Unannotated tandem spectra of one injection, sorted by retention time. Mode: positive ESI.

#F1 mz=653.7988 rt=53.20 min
strong (>30%): 627.2007 635.9241 636.6536
medium (5-30%): 503.0948 628.1992 634.2183 637.6387 644.8891 645.7088
weak (<5%): 251.8562 546.8734 547.6125 643.3730 644.0259

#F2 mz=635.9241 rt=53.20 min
strong (>30%): 341.0079 503.0775
medium (5-30%): 177.1858 221.2520 229.8746 311.2946 355.3296 362.7131 384.9950 399.3226 494.3754 581.4457 614.0781 627.2098

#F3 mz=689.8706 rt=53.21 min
strong (>30%): 569.1367 681.1556
medium (5-30%): 221.1813 229.7647 273.9136 341.9409 357.2654 363.7567 385.6703 637.2023 671.3621 672.4272 679.8145 682.0829

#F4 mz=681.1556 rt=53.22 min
strong (>30%): 273.8937 363.8230 569.2045
medium (5-30%): 177.1507 221.2677 228.9126 309.2395 341.6774 357.2456 386.0419 546.9437 561.8226 636.9428 659.1796

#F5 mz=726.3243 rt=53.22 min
strong (>30%): 590.9184 591.6551 717.0471 717.7454
medium (5-30%): 221.2088 251.7929 265.1959 273.8805 355.9601 377.8585 385.2375 695.8401 708.7519 715.9810

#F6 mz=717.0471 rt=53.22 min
strong (>30%): 591.1248
medium (5-30%): 207.8672 221.2198 251.9360 283.3262 341.4180 355.7849 377.7522 399.7986 427.7307 443.0962 596.8481 649.3682 673.0606

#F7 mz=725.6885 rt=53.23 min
strong (>30%): 221.2372 355.9719 378.1076 591.1206 717.2530
medium (5-30%): 177.0658 251.8781 273.8528 295.7565 341.2519 385.3042 673.7948 695.6022 716.2554

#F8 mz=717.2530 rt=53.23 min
strong (>30%): 221.2744 356.0870 377.8072 590.9869 671.9770 672.9033 695.1841
medium (5-30%): 282.3303 309.2525 341.3916 582.4150 596.7368 608.5477 650.5397

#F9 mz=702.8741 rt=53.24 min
strong (>30%): 568.9240 569.6439 694.2279
medium (5-30%): 177.1209 221.2790 229.7794 251.8723 649.8934 650.7483 672.0682 684.6078 685.3824 693.1191 695.2007

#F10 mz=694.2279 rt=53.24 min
strong (>30%): 569.1004
medium (5-30%): 221.2529 229.7975 265.3344 295.1870 295.9371 317.7688 377.0067 398.8952 441.7635 552.2801 649.9736 671.2380 672.2498

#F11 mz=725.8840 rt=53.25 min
strong (>30%): 591.1918 717.3705
medium (5-30%): 177.2290 221.1365 229.9247 341.3500 355.9162 377.9871 385.2142 399.8655 673.3078 695.7561 708.8013 716.4230

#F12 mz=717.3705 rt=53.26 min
strong (>30%): 273.8573 355.9642 590.9155 591.6898 695.0033
medium (5-30%): 229.8666 265.0932 333.8354 341.2345 377.8965 399.6945 487.6684 537.8397 673.0621

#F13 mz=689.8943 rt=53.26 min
strong (>30%): 569.1967 681.0842 681.8297
medium (5-30%): 177.2158 221.2524 251.7453 273.9432 342.0310 357.2162 363.8748 637.2441 659.1319 679.2175 680.3297

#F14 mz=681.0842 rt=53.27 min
strong (>30%): 221.2693 251.7942 273.8237 309.3699 319.7842 342.0857 353.2911 363.6915 568.8813 636.9332 659.2659
medium (5-30%): 229.7578 243.2688 385.7577

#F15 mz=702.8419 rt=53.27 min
strong (>30%): 569.1848 693.8870 694.7418
medium (5-30%): 177.1389 221.1997 251.9714 265.1757 273.8626 377.0513 383.4392 650.0877 672.2972 685.3459 686.3146

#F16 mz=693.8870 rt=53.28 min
strong (>30%): 568.8708 569.5013
medium (5-30%): 177.1488 221.2619 243.1594 265.2018 295.7000 427.4507 570.1473 670.7778 672.6362 675.3285 684.2131 691.7506

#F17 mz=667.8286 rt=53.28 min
strong (>30%): 648.8929 649.6838 659.1512
medium (5-30%): 221.2018 251.9123 342.0420 385.8883 525.0970 546.8981 547.6855 650.7299 651.7288 656.8742 657.6371

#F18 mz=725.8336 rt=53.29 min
strong (>30%): 590.9484 716.3090 717.2253
medium (5-30%): 177.1558 221.2759 251.7982 273.8914 341.1920 355.8582 378.1028 385.3022 591.6625 695.8746 708.5231

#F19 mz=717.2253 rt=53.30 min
strong (>30%): 251.8250 265.2978 591.0921
medium (5-30%): 199.2160 199.8370 221.2821 309.3433 355.8801 399.7523 428.2585 493.8234 546.3265 673.0652 694.6945

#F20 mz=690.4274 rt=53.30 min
strong (>30%): 569.1719 681.0122 681.7133
medium (5-30%): 251.8334 273.8080 341.7813 363.9579 386.0422 637.2090 659.3445 671.8580 672.8015 673.7154 679.8327

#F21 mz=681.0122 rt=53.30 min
strong (>30%): 177.1802 341.8224 569.0620 636.9727 659.3099
medium (5-30%): 221.2237 229.7730 243.2606 265.2888 309.3260 363.7031 385.8127 539.3426 637.7133

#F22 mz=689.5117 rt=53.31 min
strong (>30%): 568.9531 569.5964 679.2608 680.9220
medium (5-30%): 177.2145 265.2546 273.7537 341.9354 364.0562 385.9731 637.2233 659.2924 672.3198 681.7266

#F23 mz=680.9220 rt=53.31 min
strong (>30%): 229.8711 341.8517 357.3548 363.8417 546.9202 569.0528
medium (5-30%): 265.2590 313.3755 524.8190 612.9632 635.5905 636.8990 657.8461 658.8936

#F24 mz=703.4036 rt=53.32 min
strong (>30%): 569.1707 694.1946
medium (5-30%): 177.1496 221.2542 229.7549 251.8322 570.1684 649.9029 650.7318 672.8582 684.6030 685.7015 693.1371 695.1810

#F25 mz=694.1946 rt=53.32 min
strong (>30%): 221.2478 569.1087 570.0515
medium (5-30%): 229.8075 251.7888 273.7094 295.8275 309.1989 317.8075 377.2491 383.3318 399.0088 560.6889 672.0885

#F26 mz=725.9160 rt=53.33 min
strong (>30%): 591.1459 716.6034 717.3260
medium (5-30%): 177.1782 221.2337 273.8538 295.6967 341.2318 356.0502 377.9786 385.3756 592.0899 673.0301 695.2086

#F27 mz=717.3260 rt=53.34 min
strong (>30%): 221.2104 355.6790 591.1033
medium (5-30%): 229.7569 251.8902 264.9561 265.7253 333.8632 341.2935 377.7266 385.4710 471.8224 536.5075 537.8581

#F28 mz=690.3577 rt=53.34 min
strong (>30%): 569.1524 681.2900
medium (5-30%): 221.2577 251.8803 273.8346 341.8770 363.7046 570.0920 659.2632 671.8118 672.9478 679.5347 680.6081 682.2778

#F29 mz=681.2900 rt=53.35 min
strong (>30%): 221.2780 251.7731 568.9371
medium (5-30%): 265.0751 273.8016 282.3346 313.3893 341.8770 357.3158 364.0131 385.9306 547.1750 637.0345 637.6478

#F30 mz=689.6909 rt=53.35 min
strong (>30%): 569.1288 679.3349 681.2977
medium (5-30%): 221.2016 251.7927 265.3065 295.7493 341.9033 357.1850 363.9269 386.0344 637.2814 672.3490 680.4631

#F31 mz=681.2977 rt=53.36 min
strong (>30%): 363.9377 546.9680 568.8551
medium (5-30%): 177.1168 251.8532 267.2893 383.9120 385.7888 397.3492 515.9748 547.6076 637.0276 659.3182 670.2592

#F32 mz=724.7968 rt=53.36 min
strong (>30%): 591.1384
medium (5-30%): 221.1356 229.8109 265.3097 309.2333 341.2711 355.7924 377.8617 385.3958 400.0612 673.3950 694.8443 716.1022 717.0439

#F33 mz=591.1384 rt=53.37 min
strong (>30%): 221.1637 251.7558 296.2206 317.8196 449.7253 546.8261 547.4283 569.1378 573.6380 582.3377 583.1294
medium (5-30%): 133.1104 177.2310 361.7766

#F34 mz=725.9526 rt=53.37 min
strong (>30%): 590.9642 591.7224 716.2680 717.2513
medium (5-30%): 177.1802 221.2531 251.8657 265.1452 273.7870 356.1160 385.4023 399.8193 695.3162 696.3625

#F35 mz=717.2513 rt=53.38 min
strong (>30%): 591.1127
medium (5-30%): 177.1811 221.1922 251.7361 295.8196 308.9937 341.7202 354.9498 355.8140 377.8712 421.7151 515.7237 673.1442 695.0112

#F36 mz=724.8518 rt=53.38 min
strong (>30%): 221.0909 265.2987 273.7399 377.9987 385.2148 399.9616 590.9103 591.7305 673.2100 695.1983 708.5956 716.1579 716.9661
medium (5-30%): 355.6712

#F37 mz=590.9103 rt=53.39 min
strong (>30%): 221.2504 229.8276 251.7157 265.0551 360.7665 361.8003 397.2978 538.2322 546.8558 582.5186
medium (5-30%): 300.1602 331.2665 494.1946 568.8126

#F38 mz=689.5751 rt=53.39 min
strong (>30%): 569.1220 671.8901 678.9422 679.7707 681.1761
medium (5-30%): 221.2096 251.7979 265.2779 273.7535 342.0000 357.3664 364.0596 659.1937 672.8177

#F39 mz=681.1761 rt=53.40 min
strong (>30%): 177.1766 265.2171 273.7550 295.7601 341.9271 363.8102 384.0449 405.6545 450.2049 546.9526 569.0132 626.1135 637.2958 670.0590

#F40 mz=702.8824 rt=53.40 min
strong (>30%): 569.1306 694.2476
medium (5-30%): 221.1485 265.2215 317.9582 339.3515 376.8660 398.9256 570.0880 649.8342 672.2222 684.6491 685.6000 693.1800

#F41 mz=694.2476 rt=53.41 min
strong (>30%): 251.7422 569.2191 649.9642
medium (5-30%): 199.2489 221.1918 229.8048 295.6800 354.7357 376.8617 399.0999 445.7391 524.9628 575.3542 605.4901

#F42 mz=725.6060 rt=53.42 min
strong (>30%): 591.1548 716.0167 716.9460
medium (5-30%): 221.1583 229.7373 273.7101 355.8596 377.9261 399.9497 592.2209 673.2709 695.6747 708.6647 717.7181

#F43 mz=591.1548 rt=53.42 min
strong (>30%): 133.1775 177.1580 221.2078 229.9553 251.7202 273.7487 295.7798 309.1910 525.2754 560.5878 569.2405 582.5905
medium (5-30%): 382.6702 442.2483

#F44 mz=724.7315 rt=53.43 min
strong (>30%): 221.1624 273.9004 356.0179 377.6828 385.3531 590.9034 591.6066 695.2947 716.1622
medium (5-30%): 295.7299 333.8724 399.6859 672.9059 717.2098

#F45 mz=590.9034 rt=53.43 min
strong (>30%): 207.7702 229.8232 252.0520 265.2337 295.7715 353.2149 388.2846 449.8828 516.0852 546.9543 569.0589 582.8105
medium (5-30%): 228.8263 242.9665

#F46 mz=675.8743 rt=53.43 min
strong (>30%): 569.1525 667.0075 667.6210
medium (5-30%): 221.1321 273.7468 285.3293 327.6738 329.2903 349.9644 371.9630 570.0762 623.2283 645.2208 657.7929

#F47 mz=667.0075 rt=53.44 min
strong (>30%): 251.7838 327.9568 329.3971 568.8876
medium (5-30%): 199.2072 229.8047 265.1819 273.7857 349.7510 353.2809 393.7986 569.6796 623.0920 645.2300

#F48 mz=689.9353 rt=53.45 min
strong (>30%): 569.1859 678.9534 679.7489 681.0427 681.7511
medium (5-30%): 221.2598 273.8337 309.2651 547.0915 637.6738 670.1856 671.3364 672.0692 672.7178

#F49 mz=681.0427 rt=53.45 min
strong (>30%): 265.2767 309.2732 339.8605 341.7473 385.8825 397.4419 546.8903 568.9847 637.1083 670.3500
medium (5-30%): 221.1819 353.3643 357.1440 361.8436

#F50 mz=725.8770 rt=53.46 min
strong (>30%): 590.9224 591.6445 716.2151 717.2147
medium (5-30%): 177.1765 221.2172 229.7589 265.3337 273.8348 295.8396 353.2863 356.1328 673.2270 694.9610

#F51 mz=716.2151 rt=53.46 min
strong (>30%): 177.1704 221.2265 229.8284 273.7867 294.8325 309.3579 354.9987 420.7332 552.8475 575.3415 590.8967 591.7297 694.0491 696.4874

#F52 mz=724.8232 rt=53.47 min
strong (>30%): 251.7460 356.0172 378.1244 590.9081 591.7021 673.1729 716.1088 717.0607
medium (5-30%): 177.2097 221.1812 265.2683 273.7933 399.7884 694.9074

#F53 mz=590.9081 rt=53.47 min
strong (>30%): 221.2366 229.8112 251.8782 265.0873 318.0855 428.0967 546.9287 568.8094 582.4737
medium (5-30%): 177.1680 309.1412 384.9648 493.9528 538.2440

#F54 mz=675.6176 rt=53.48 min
strong (>30%): 569.1876 666.9533 667.6727
medium (5-30%): 177.1794 221.2205 229.8789 273.8585 285.2776 327.7111 349.9021 371.7206 570.2413 623.0993 645.2631

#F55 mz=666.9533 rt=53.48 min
strong (>30%): 569.0336
medium (5-30%): 177.0216 207.7839 229.7448 251.7617 265.3190 295.8395 305.7351 309.0695 349.9098 372.0599 623.2755 645.2438 658.4227

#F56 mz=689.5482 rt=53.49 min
strong (>30%): 569.1370 672.3315 679.2524 681.1944
medium (5-30%): 177.2116 229.8639 251.8341 265.2899 363.9935 386.0088 547.0455 659.3007 670.8060 680.2175

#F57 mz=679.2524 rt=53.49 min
strong (>30%): 221.2613 265.2440 309.2973 317.9105 339.9099 353.4008 397.2319 406.1428 546.9072 547.5566 564.5090 652.5322 657.1873 670.3829

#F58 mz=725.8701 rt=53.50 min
strong (>30%): 590.9208 591.6622 716.2315 717.2560
medium (5-30%): 177.2226 221.2152 251.7370 265.2219 273.7775 295.7221 355.9304 378.0353 672.7849 695.0632

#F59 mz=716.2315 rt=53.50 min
strong (>30%): 221.2196 590.9603 591.8348
medium (5-30%): 207.7790 229.8115 251.8403 265.0724 274.0573 317.6553 356.2555 376.9427 449.9852 538.0110 672.3784

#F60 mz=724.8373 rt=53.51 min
strong (>30%): 591.1071 716.2138
medium (5-30%): 177.1941 221.1634 251.8496 265.2465 273.8380 353.1817 385.3910 399.7722 672.9880 693.9782 695.1238 717.2007

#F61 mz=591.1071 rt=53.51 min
strong (>30%): 177.2011 221.2095 230.0132 273.7401 295.8328 309.3385 516.3808 538.4544 546.8570 569.6059 582.4977 583.4762
medium (5-30%): 133.1519 344.4189

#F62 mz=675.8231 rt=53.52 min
strong (>30%): 568.8953 667.0468
medium (5-30%): 177.2000 251.9001 273.8331 327.9166 329.2072 349.9860 371.7041 569.6561 644.9592 645.7554 658.6569 667.7618

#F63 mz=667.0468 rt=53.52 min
strong (>30%): 251.8049 327.9649 349.7366 569.0133 623.0027
medium (5-30%): 177.1239 229.7808 264.9803 273.9683 295.6754 305.9606 326.2029 415.9172 644.9048

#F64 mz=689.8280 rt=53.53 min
strong (>30%): 672.2247 679.2817 681.1290
medium (5-30%): 177.1620 221.2034 265.2707 363.9344 546.9927 569.2038 637.1700 670.2064 671.1528 680.3427 681.7345

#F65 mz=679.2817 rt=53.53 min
strong (>30%): 229.7744 265.3068 309.3127 353.2688 362.1000 384.0699 397.3076 427.9425 538.2877 546.9714
medium (5-30%): 251.7487 318.0757 450.4132 635.2745

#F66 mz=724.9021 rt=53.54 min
strong (>30%): 591.1264 716.2254
medium (5-30%): 177.1439 221.1919 251.7688 265.2617 273.8375 309.2784 339.2863 354.9818 356.0363 673.6757 695.2408 717.2299

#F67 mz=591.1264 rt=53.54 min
strong (>30%): 177.1928 265.1929 273.8252 317.8419 515.9395 538.7814 546.8990 569.0211 582.2930
medium (5-30%): 282.2073 295.7293 361.3961 547.5671 570.1039

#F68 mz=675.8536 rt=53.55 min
strong (>30%): 667.1866
medium (5-30%): 221.1690 273.9053 327.8789 329.2299 349.7647 393.8448 568.9239 569.5545 570.1631 623.0410 623.6818 644.9144 668.2141

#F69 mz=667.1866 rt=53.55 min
strong (>30%): 327.8560 349.8433 568.9578 623.1386 645.1974
medium (5-30%): 221.2427 265.1686 273.7350 285.2145 306.0360 329.4069 371.7960 393.7323 560.4128

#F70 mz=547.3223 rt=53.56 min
strong (>30%): 133.0534 177.1319 221.0813 265.1883 309.2024 353.2651 441.3138 459.3726 503.4137
medium (5-30%): 327.3454 371.2676 397.3074 415.3598 529.3887

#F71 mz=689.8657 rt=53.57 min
strong (>30%): 672.2447 679.2590 681.1237
medium (5-30%): 221.2225 265.2682 273.7864 309.3214 547.1669 569.1420 670.2964 671.2408 673.1716 680.3365 681.7604

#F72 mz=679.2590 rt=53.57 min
strong (>30%): 199.2052 273.8952 318.0460 339.9268 353.3400 361.8481 397.4156 405.8495 546.9234 547.5461 608.7394 635.1242 635.8468 657.2451

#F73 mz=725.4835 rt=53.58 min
strong (>30%): 591.1839 715.9788 716.8030
medium (5-30%): 221.1213 265.2329 295.8060 309.2018 355.6612 399.0409 582.2640 592.1434 673.1697 694.1755 695.2794

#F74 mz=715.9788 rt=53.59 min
strong (>30%): 591.0658 672.0093
medium (5-30%): 177.1090 243.0005 295.9034 309.2185 354.9174 376.9733 398.8095 421.0076 442.7307 597.0071 672.7089 694.4326

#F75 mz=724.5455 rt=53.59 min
strong (>30%): 177.1767 221.1119 229.9113 265.2583 273.8073 376.9174 398.9332 590.8849 591.5904 672.2133 694.2546 715.9710 716.7547
medium (5-30%): 295.7980

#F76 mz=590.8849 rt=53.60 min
strong (>30%): 207.8594 221.1141 229.8011 251.7902 265.3083 274.2838 287.7266 295.7370 317.7603 371.1284 546.8296 548.0598 568.9059 582.5002

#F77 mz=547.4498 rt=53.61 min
strong (>30%): 133.1469 177.1661 221.1626 265.1753 309.2448 353.2603 459.3248 503.3803
medium (5-30%): 327.2441 397.2180 415.3857 441.3391 504.4449 529.2725

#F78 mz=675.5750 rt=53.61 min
strong (>30%): 569.1572 666.9722 667.6523
medium (5-30%): 221.2509 273.8370 327.8699 329.2473 349.9886 371.6741 570.0876 622.9724 623.6723 645.0473 658.6648

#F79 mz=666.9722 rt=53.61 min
strong (>30%): 305.8859 327.8568 568.9417
medium (5-30%): 229.8221 251.7508 273.8219 309.2622 339.7275 349.8779 371.8711 427.8276 623.0549 623.7410 645.1470

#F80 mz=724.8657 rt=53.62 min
strong (>30%): 591.0868 716.1011 716.8608
medium (5-30%): 177.1369 221.1922 251.8761 309.2238 355.0482 383.3595 592.1111 671.9883 672.8738 694.2944 695.1983

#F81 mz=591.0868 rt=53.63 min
strong (>30%): 133.1327 199.1374 265.1821 283.1252 339.7803 352.6756 547.0191 569.1140 582.4388 583.3821
medium (5-30%): 223.2267 251.7356 317.8538 353.3600

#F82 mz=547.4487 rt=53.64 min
strong (>30%): 133.1629 177.1601 221.1460 265.2815 309.1759 353.3643 397.2894 459.3307 503.4256 529.3434
medium (5-30%): 283.2135 327.3716 415.4319 441.2828

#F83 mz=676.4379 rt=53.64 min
strong (>30%): 666.9593 667.7155
medium (5-30%): 221.1461 265.2720 273.9089 285.2855 327.7760 329.2888 349.9271 371.9064 568.9504 569.7193 623.2199 658.7441

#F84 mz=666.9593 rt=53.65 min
strong (>30%): 327.7663 349.8861 569.1115 623.1585
medium (5-30%): 177.1256 221.1573 251.7136 265.2158 295.7172 305.8930 309.1234 317.8994 329.2499 645.1176

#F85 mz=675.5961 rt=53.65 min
strong (>30%): 569.1516 666.9911 667.6796
medium (5-30%): 177.1566 221.2069 251.7874 295.7633 327.6674 349.8721 371.9725 393.7956 570.1282 623.2056 645.2703

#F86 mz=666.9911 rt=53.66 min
strong (>30%): 221.2188 229.8084 295.8035 317.7328 327.7789 329.3633 349.9393 393.8781 415.7131 569.0692 622.8984 623.7431 645.1853
medium (5-30%): 265.1760

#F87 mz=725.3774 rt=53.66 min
strong (>30%): 716.2116
medium (5-30%): 177.2272 221.1090 229.8505 251.7469 265.3275 273.7975 339.3948 376.8763 590.9139 591.7428 672.2820 707.7505 717.2093

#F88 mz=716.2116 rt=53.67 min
strong (>30%): 221.2335 229.7644 251.8443 273.7481 327.1614 354.6846 547.0456 591.0285 591.8147 671.9427 694.1603
medium (5-30%): 177.0504 550.5891 647.3032

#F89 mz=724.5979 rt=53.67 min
strong (>30%): 591.1482 716.2221
medium (5-30%): 177.1699 221.2130 229.7462 251.7776 273.8234 377.0493 383.3200 592.0349 671.9952 672.7720 694.8724 707.7747

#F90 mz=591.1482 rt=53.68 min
strong (>30%): 221.1895 273.8761 295.8968 582.5366
medium (5-30%): 230.2935 287.7293 309.1115 388.4002 450.4958 529.4581 539.1059 547.5106 561.5603 569.1711

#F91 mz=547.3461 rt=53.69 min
strong (>30%): 133.1135 177.1010 221.1901 265.1758 309.1909 353.2189 459.3541 503.4067
medium (5-30%): 327.3610 397.3817 415.2930 441.3906 504.5301 529.3100

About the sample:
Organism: Natrarchaeobius haloalkaliphilus
MS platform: LTQ XL
Material: archaeal biomass lipid extract
Setting: hypersaline lake isolate
Dataset: Lipidome of archaea From Hypersaline Lakes2
Keywords: amylolytic natronoarchaea, sulfur-respiring haloarchaea, hypersaline lakes, lipids, archaea
